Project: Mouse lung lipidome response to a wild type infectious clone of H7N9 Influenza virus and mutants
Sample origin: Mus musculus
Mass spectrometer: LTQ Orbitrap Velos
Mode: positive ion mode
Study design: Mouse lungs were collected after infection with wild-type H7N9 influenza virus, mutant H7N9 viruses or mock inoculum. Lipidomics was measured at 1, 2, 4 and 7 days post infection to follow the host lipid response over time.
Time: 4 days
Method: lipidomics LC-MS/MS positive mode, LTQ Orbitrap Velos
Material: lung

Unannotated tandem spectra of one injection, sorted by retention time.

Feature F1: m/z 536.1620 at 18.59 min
mz <- c(377.090, 321.027, 300.061, 149.044, 299.060, 282.050, 147.020, 481.129, 416.035, 281.050, 173.080, 184.072, 345.974, 165.030, 344.975, 174.083, 415.034, 360.026, 150.043, 241.061, 167.054)
intensity <- c(100, 73, 27, 24, 23, 21, 21, 20, 18, 18, 14, 11, 8, 7, 6, 6, 6, 5, 5, 4, 4)

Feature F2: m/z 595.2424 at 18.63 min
mz <- c(577.434, 183.995, 576.683, 535.339, 521.451, 496.335, 454.355, 531.492, 578.274, 497.492, 425.470, 465.429, 550.408, 534.630, 488.216, 551.466, 586.118, 195.055, 501.419, 519.490, 537.379, 490.461)
intensity <- c(100, 75, 54, 33, 28, 26, 25, 23, 22, 19, 19, 18, 18, 17, 17, 14, 14, 13, 12, 11, 11, 11)

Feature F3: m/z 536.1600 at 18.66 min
mz <- c(299.060, 281.050, 415.035, 173.080, 149.044, 344.974, 359.027, 184.072, 364.259, 167.054, 221.083, 341.016, 223.062, 503.104, 239.093, 326.964, 476.869, 99.044)
intensity <- c(100, 76, 59, 51, 47, 18, 16, 15, 14, 12, 11, 11, 10, 7, 6, 4, 4, 4)

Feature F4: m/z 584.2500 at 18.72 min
mz <- c(433.152, 377.090, 321.028, 435.158, 244.996, 379.096, 434.155)
intensity <- c(100, 66, 18, 10, 8, 5, 5)

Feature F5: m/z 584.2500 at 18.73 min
mz <- c(433.203, 539.280, 435.194, 434.147)
intensity <- c(100, 20, 12, 8)

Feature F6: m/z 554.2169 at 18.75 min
mz <- c(537.324, 509.543, 491.369, 536.378, 494.249, 433.351, 473.500, 518.337, 424.161, 535.418, 496.337, 413.265, 455.375, 508.830, 449.170, 545.237)
intensity <- c(100, 35, 31, 27, 19, 13, 6, 6, 6, 5, 5, 5, 4, 4, 4, 4)

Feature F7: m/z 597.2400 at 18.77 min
mz <- c(579.388, 534.519, 456.404, 552.453, 536.451, 551.374, 537.423, 533.594, 516.395, 580.398, 578.636, 539.466, 184.024, 355.197, 434.187, 419.173, 538.379, 411.229, 565.358, 515.265, 195.012, 519.485)
intensity <- c(100, 46, 46, 42, 39, 33, 32, 28, 27, 27, 24, 23, 23, 22, 20, 19, 16, 15, 13, 13, 13, 13)

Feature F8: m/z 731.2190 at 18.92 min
mz <- c(195.035, 184.072, 116.967, 537.986, 652.265, 248.209, 103.002, 455.532, 201.072, 138.962, 391.477, 418.038, 524.440, 458.915, 177.073, 132.908, 247.721, 259.839, 118.911, 120.130, 541.586, 358.977)
intensity <- c(100, 80, 61, 8, 7, 6, 6, 6, 6, 6, 6, 6, 6, 6, 5, 5, 5, 5, 5, 5, 5, 5)

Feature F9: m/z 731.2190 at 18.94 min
mz <- c(195.051, 713.580, 184.052, 687.418, 712.892, 633.730, 671.051, 644.096, 632.942, 695.596, 541.548)
intensity <- c(100, 17, 15, 9, 8, 8, 8, 6, 5, 5, 4)

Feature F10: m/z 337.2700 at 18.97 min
mz <- c(319.234, 245.212, 263.202, 225.101, 239.027, 279.186, 277.084, 211.083, 184.968, 253.137, 301.218, 171.025, 199.085, 135.095, 163.135, 181.080, 281.202, 209.090, 151.175, 149.168, 221.191, 223.213)
intensity <- c(100, 58, 52, 41, 39, 23, 21, 19, 17, 15, 15, 14, 14, 12, 12, 12, 12, 12, 11, 11, 10, 10)

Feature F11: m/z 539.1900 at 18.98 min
mz <- c(377.090, 321.027, 184.072, 483.126, 539.188, 147.020, 418.033, 301.058, 300.060, 379.095, 283.048, 479.869, 420.850, 149.044, 302.059, 165.030, 284.046, 282.052, 104.107, 299.060, 323.034, 281.049)
intensity <- c(100, 74, 29, 23, 22, 21, 11, 11, 11, 10, 9, 8, 8, 8, 8, 7, 6, 6, 6, 6, 6, 6)

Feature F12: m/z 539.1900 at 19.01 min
mz <- c(377.108, 433.188, 483.162, 522.225, 506.076, 378.104, 379.102, 521.483, 435.132, 434.208)
intensity <- c(100, 59, 46, 17, 9, 8, 8, 8, 7, 5)

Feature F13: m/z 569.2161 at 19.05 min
mz <- c(465.225, 513.180, 551.549, 524.438, 523.524, 506.417, 550.794, 327.267, 552.518, 533.283, 481.365, 511.484, 509.376, 484.346, 348.976, 482.274, 439.214, 434.313, 329.081, 369.308, 375.136, 525.456)
intensity <- c(100, 60, 54, 45, 41, 25, 20, 14, 12, 12, 9, 9, 8, 8, 8, 8, 7, 7, 6, 5, 5, 5)

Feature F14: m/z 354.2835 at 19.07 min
mz <- c(103.044, 175.041, 337.209, 336.334, 266.949, 309.192)
intensity <- c(100, 75, 34, 11, 7, 5)

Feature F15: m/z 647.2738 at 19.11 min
mz <- c(629.434, 630.414, 587.506, 183.977, 628.648, 602.502, 541.364, 589.473, 588.377, 611.413, 603.603, 586.804, 462.434, 566.417, 506.605, 366.881, 548.488, 194.995, 559.473, 356.178, 505.511, 612.373)
intensity <- c(100, 63, 52, 48, 31, 22, 22, 22, 21, 21, 19, 18, 18, 16, 16, 15, 15, 15, 13, 13, 13, 12)

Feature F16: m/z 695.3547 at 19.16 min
mz <- c(677.555, 662.474, 184.033, 510.549, 649.670, 660.534, 635.408, 663.668, 678.575, 415.193, 659.746, 676.544, 408.070, 610.163, 619.475, 636.529, 637.597, 185.092, 495.482, 551.622, 639.259, 597.764)
intensity <- c(100, 68, 61, 50, 35, 34, 30, 29, 27, 26, 24, 22, 22, 21, 20, 20, 18, 17, 17, 16, 15, 15)

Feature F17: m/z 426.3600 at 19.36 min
mz <- c(367.322, 381.297, 408.291, 409.386, 311.236, 283.253, 255.188, 269.261, 247.288, 297.318, 241.231, 368.248, 363.326, 157.022, 366.263, 391.300, 339.233, 325.300, 382.158, 227.178, 345.286)
intensity <- c(100, 81, 37, 31, 17, 16, 15, 14, 12, 11, 11, 10, 9, 7, 5, 5, 5, 5, 5, 4, 4)

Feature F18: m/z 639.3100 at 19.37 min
mz <- c(583.246, 527.183, 582.243, 526.180, 394.088, 639.308, 184.072, 395.090, 393.084, 338.025, 337.022)
intensity <- c(100, 40, 31, 23, 12, 11, 10, 9, 7, 5, 4)

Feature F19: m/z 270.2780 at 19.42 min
mz <- c(158.091, 252.141, 253.156, 234.276, 212.162, 209.990, 225.172)
intensity <- c(100, 60, 47, 10, 5, 4, 4)

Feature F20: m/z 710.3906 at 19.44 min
mz <- c(692.503, 637.416, 650.420, 525.540, 652.412, 492.189, 693.486, 623.577, 666.429, 647.563, 665.425, 569.562, 507.383, 595.607, 506.438, 636.583, 520.164, 680.277, 669.416, 609.768, 184.092, 526.587)
intensity <- c(100, 71, 70, 50, 47, 40, 39, 35, 32, 31, 29, 26, 25, 23, 22, 20, 20, 20, 20, 17, 17, 16)

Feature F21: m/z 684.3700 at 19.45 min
mz <- c(359.027, 355.068, 639.308, 583.246, 429.087, 341.017, 221.083, 225.042, 149.044, 582.244, 239.093, 299.060, 285.009, 281.049, 400.985, 474.997, 295.101, 501.360, 223.062, 167.054, 661.150)
intensity <- c(100, 85, 72, 68, 66, 57, 36, 34, 24, 23, 18, 16, 15, 11, 10, 7, 6, 5, 5, 4, 4)

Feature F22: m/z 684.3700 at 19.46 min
mz <- c(639.320, 638.360, 429.088)
intensity <- c(100, 30, 16)

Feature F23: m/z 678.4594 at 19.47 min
mz <- c(184.072, 185.098, 133.085, 100.112)
intensity <- c(100, 7, 6, 6)

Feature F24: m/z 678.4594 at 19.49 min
mz <- c(620.444, 661.439, 660.470, 184.046, 493.426, 580.317, 633.406, 622.479, 659.836, 615.413)
intensity <- c(100, 35, 27, 17, 13, 9, 6, 5, 5, 5)

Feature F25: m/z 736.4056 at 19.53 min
mz <- c(184.049, 637.407, 718.632, 551.602, 185.065, 719.491, 638.364, 679.195, 692.538, 595.773, 704.496, 673.805, 717.983, 552.711, 701.596, 507.399, 649.612, 593.474, 186.067, 676.655)
intensity <- c(100, 70, 40, 35, 21, 15, 13, 12, 9, 8, 7, 6, 6, 6, 6, 6, 5, 5, 5, 4)

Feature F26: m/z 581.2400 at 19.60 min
mz <- c(581.241, 525.179, 393.085, 526.183, 337.023, 469.116, 394.089, 239.046)
intensity <- c(100, 68, 24, 16, 12, 12, 3, 3)

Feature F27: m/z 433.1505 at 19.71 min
mz <- c(335.186, 377.124, 321.000, 279.119, 271.216, 215.143, 322.933, 245.019, 223.071)
intensity <- c(100, 75, 25, 23, 14, 7, 5, 5, 4)

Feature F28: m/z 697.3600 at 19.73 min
mz <- c(637.334, 679.574, 638.406, 599.663, 512.467, 573.595)
intensity <- c(100, 13, 11, 11, 8, 5)

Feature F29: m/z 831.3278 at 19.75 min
mz <- c(184.072, 195.035, 116.968, 185.075, 525.157, 275.029, 768.813, 585.043, 560.952, 118.892, 235.003, 347.737, 220.159, 446.344, 209.906, 190.243, 258.017, 402.754)
intensity <- c(100, 59, 24, 9, 9, 9, 7, 7, 6, 6, 6, 6, 6, 6, 6, 6, 5, 5)

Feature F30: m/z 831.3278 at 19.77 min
mz <- c(194.984, 646.615, 813.708, 812.573, 645.651, 659.461, 771.637, 743.570, 770.882, 690.651, 184.160, 732.575)
intensity <- c(100, 27, 27, 22, 22, 8, 7, 6, 6, 5, 5, 5)

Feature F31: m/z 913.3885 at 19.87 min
mz <- c(895.655, 877.620, 894.624, 869.278, 828.729, 896.983, 653.709, 735.235, 826.450, 465.399, 853.588, 801.801, 728.836, 707.495, 836.712, 847.403, 851.667, 601.494, 736.790, 635.283, 783.536, 786.513)
intensity <- c(100, 55, 55, 48, 45, 43, 41, 41, 41, 34, 33, 30, 29, 28, 25, 25, 23, 22, 21, 20, 18, 18)

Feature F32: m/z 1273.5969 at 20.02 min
mz <- c(637.390, 581.274, 525.402, 638.345)
intensity <- c(100, 57, 14, 5)

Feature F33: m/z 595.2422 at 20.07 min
mz <- c(577.499, 535.435, 539.363, 559.671, 550.512, 536.591, 488.174, 537.611, 508.449, 184.182, 438.030, 531.471, 295.329, 549.535, 497.522, 513.485, 504.691, 545.402, 576.522, 407.334, 563.408, 586.485)
intensity <- c(100, 29, 27, 19, 18, 18, 17, 15, 14, 13, 12, 12, 11, 11, 10, 10, 9, 9, 9, 8, 8, 8)

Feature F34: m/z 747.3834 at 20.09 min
mz <- c(184.072, 463.217, 465.235, 525.162, 185.076, 124.937, 700.248, 684.594, 666.444, 296.106, 108.983, 242.828, 100.074, 593.415, 203.217)
intensity <- c(100, 20, 11, 10, 10, 8, 6, 6, 5, 5, 5, 5, 5, 5, 5)

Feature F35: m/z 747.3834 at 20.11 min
mz <- c(729.495, 184.125, 730.546, 606.606, 649.546, 688.729, 547.519, 712.590, 562.525, 689.748, 687.910, 561.560, 728.545, 662.526, 463.428, 667.726, 702.643, 447.432, 607.223, 564.599, 704.756, 697.543)
intensity <- c(100, 43, 40, 34, 34, 32, 23, 21, 19, 18, 16, 15, 14, 13, 11, 11, 11, 10, 10, 9, 9, 9)

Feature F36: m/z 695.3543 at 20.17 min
mz <- c(677.681, 621.393, 622.385, 184.045, 676.877, 597.838, 637.453, 510.601, 551.570, 620.147, 465.356, 659.647, 686.167, 678.556, 660.535, 607.277, 553.343, 482.414, 606.055, 571.687, 663.499, 645.640)
intensity <- c(100, 89, 62, 42, 31, 27, 27, 24, 23, 23, 21, 20, 20, 19, 17, 16, 15, 15, 14, 13, 13, 12)

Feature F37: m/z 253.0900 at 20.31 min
mz <- c(235.119, 210.967, 194.904, 217.150, 193.050, 207.257, 141.141, 111.143, 197.217, 179.143, 137.066, 153.094, 177.043, 225.146, 123.136)
intensity <- c(100, 67, 49, 18, 14, 13, 10, 7, 6, 6, 6, 5, 4, 4, 4)

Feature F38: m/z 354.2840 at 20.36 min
mz <- c(103.041, 175.071, 337.252, 336.353, 319.280, 267.100)
intensity <- c(100, 75, 48, 17, 4, 4)

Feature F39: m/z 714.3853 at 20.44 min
mz <- c(613.267, 669.329, 369.181, 557.204, 313.119, 283.108)
intensity <- c(100, 96, 54, 32, 11, 4)

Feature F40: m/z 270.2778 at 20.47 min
mz <- c(158.113, 252.183, 253.184, 235.293, 234.247, 224.176, 228.181, 225.147, 206.186, 211.170)
intensity <- c(100, 71, 52, 6, 6, 6, 6, 6, 5, 4)

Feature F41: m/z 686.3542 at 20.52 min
mz <- c(184.072, 361.024, 359.026, 355.068, 357.066, 343.014, 360.027, 341.017, 221.082, 431.083, 487.277, 225.042, 149.044, 239.095, 429.089, 342.017)
intensity <- c(100, 21, 19, 15, 13, 13, 10, 10, 10, 8, 8, 7, 7, 6, 5, 5)

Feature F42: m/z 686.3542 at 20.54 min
mz <- c(431.115, 669.392, 430.138, 429.172, 546.448, 668.445, 184.104, 545.531, 355.153, 432.060, 588.476, 341.231, 627.480, 357.088, 356.155, 628.528, 641.493, 343.036, 342.109, 599.423, 625.562, 605.508)
intensity <- c(100, 88, 50, 44, 30, 25, 22, 20, 15, 13, 12, 12, 10, 9, 8, 8, 8, 7, 7, 6, 6, 5)

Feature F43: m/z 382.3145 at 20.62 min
mz <- c(103.033, 364.266, 337.081, 175.008, 365.273, 290.332, 319.287, 338.218, 324.349, 346.290, 318.334)
intensity <- c(100, 47, 39, 33, 11, 8, 6, 6, 5, 5, 4)

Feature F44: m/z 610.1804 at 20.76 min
mz <- c(355.068, 184.072, 285.008, 221.083, 299.060, 149.044, 281.050, 185.076, 239.094, 400.983, 415.035, 418.993, 344.974)
intensity <- c(100, 67, 28, 26, 19, 18, 15, 14, 12, 11, 8, 7, 4)

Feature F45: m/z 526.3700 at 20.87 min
mz <- c(184.072, 104.107, 185.076, 186.077, 526.374, 105.110, 508.363, 283.262, 199.132)
intensity <- c(100, 43, 35, 26, 14, 14, 10, 7, 5)

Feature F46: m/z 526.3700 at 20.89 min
mz <- c(508.427, 507.439, 184.019, 185.029, 186.032)
intensity <- c(100, 20, 20, 8, 5)

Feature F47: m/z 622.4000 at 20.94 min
mz <- c(184.031, 578.492, 577.505, 481.530, 604.468, 562.411, 605.593, 563.427, 576.517)
intensity <- c(100, 66, 45, 13, 9, 8, 5, 5, 4)

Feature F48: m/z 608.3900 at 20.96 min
mz <- c(184.009, 590.394, 467.381, 591.499, 553.336, 510.504, 548.559)
intensity <- c(100, 33, 14, 12, 7, 5, 4)

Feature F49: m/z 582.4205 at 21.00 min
mz <- c(524.438, 526.261, 564.388, 525.385, 519.485, 565.507, 537.469, 523.199, 371.108, 441.478, 284.136, 501.512, 527.231, 433.242)
intensity <- c(100, 98, 22, 19, 16, 14, 12, 9, 8, 8, 8, 8, 7, 6)

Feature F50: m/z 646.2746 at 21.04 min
mz <- c(602.515, 628.348, 637.259, 225.946, 506.393, 305.918, 638.212, 629.387, 505.503, 525.146, 346.022, 586.432, 184.106, 627.592, 288.989, 507.351, 614.945, 587.401, 543.377, 544.355, 601.308, 548.507)
intensity <- c(100, 73, 68, 61, 60, 21, 16, 14, 13, 12, 8, 8, 7, 7, 7, 7, 6, 6, 6, 5, 5, 5)

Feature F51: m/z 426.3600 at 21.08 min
mz <- c(367.324, 381.294, 408.285, 409.390, 363.170, 368.296, 391.385)
intensity <- c(100, 41, 15, 13, 6, 5, 5)

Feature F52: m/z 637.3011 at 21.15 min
mz <- c(581.240, 525.177, 393.084, 337.022, 637.303, 184.072, 469.115)
intensity <- c(100, 50, 22, 12, 9, 8, 7)

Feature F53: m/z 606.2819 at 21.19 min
mz <- c(588.360, 321.993, 546.447, 516.329, 364.255, 548.501, 265.230, 465.483)
intensity <- c(100, 46, 21, 15, 10, 8, 7, 6)

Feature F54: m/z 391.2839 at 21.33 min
mz <- c(148.986, 279.130, 113.073, 261.139, 167.013, 373.341, 251.134, 195.112)
intensity <- c(100, 98, 33, 21, 21, 15, 5, 4)

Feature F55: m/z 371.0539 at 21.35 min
mz <- c(355.084, 328.982, 259.143, 353.153, 194.984, 241.149, 294.971, 128.991, 311.125, 147.015, 352.310, 354.349, 283.078)
intensity <- c(100, 53, 27, 18, 13, 8, 7, 7, 7, 6, 5, 5, 4)

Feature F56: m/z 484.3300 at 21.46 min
mz <- c(343.310, 341.303, 342.306, 100.112, 428.184, 95.086)
intensity <- c(100, 25, 21, 10, 5, 4)

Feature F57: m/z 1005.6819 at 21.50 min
mz <- c(987.706, 546.406, 997.332, 920.590, 585.586, 931.782, 689.353, 745.509, 465.283, 725.557, 801.880, 649.489, 677.304, 957.486, 941.497, 575.528, 988.653, 969.468, 901.740, 581.536, 478.359, 372.274)
intensity <- c(100, 32, 29, 28, 28, 26, 24, 20, 19, 18, 17, 17, 17, 17, 16, 16, 16, 15, 15, 14, 14, 13)

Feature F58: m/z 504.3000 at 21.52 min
mz <- c(443.288, 461.303, 486.324, 487.353, 459.386)
intensity <- c(100, 86, 20, 7, 5)

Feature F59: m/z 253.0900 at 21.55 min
mz <- c(235.155, 210.993, 195.145, 217.230, 193.065, 225.085, 197.123, 207.159, 177.093, 151.148, 109.099, 175.150, 139.169, 183.101, 125.106)
intensity <- c(100, 66, 29, 14, 13, 11, 10, 10, 8, 7, 6, 6, 5, 5, 4)

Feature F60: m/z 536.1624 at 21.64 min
mz <- c(299.061, 281.050, 149.044, 344.975, 415.035, 167.055, 359.027, 221.083, 184.072, 225.042, 223.062, 341.017, 326.964, 104.107, 239.094, 100.112)
intensity <- c(100, 79, 70, 37, 20, 16, 16, 14, 14, 10, 10, 9, 8, 8, 7, 4)

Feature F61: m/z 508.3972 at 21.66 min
mz <- c(104.107, 448.288, 449.291, 184.072, 163.015, 124.999, 181.025, 164.019, 149.022, 367.317, 447.269, 100.112, 282.876, 106.904)
intensity <- c(100, 91, 54, 42, 30, 24, 13, 11, 11, 8, 5, 5, 5, 4)

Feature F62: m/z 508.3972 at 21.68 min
mz <- c(445.341, 463.371, 307.194, 367.345, 490.414, 448.354)
intensity <- c(100, 28, 24, 12, 9, 9)

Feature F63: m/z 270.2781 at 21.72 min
mz <- c(252.162, 253.184, 158.154, 235.287, 234.253, 210.209, 217.223, 211.136)
intensity <- c(100, 40, 14, 10, 8, 6, 5, 4)
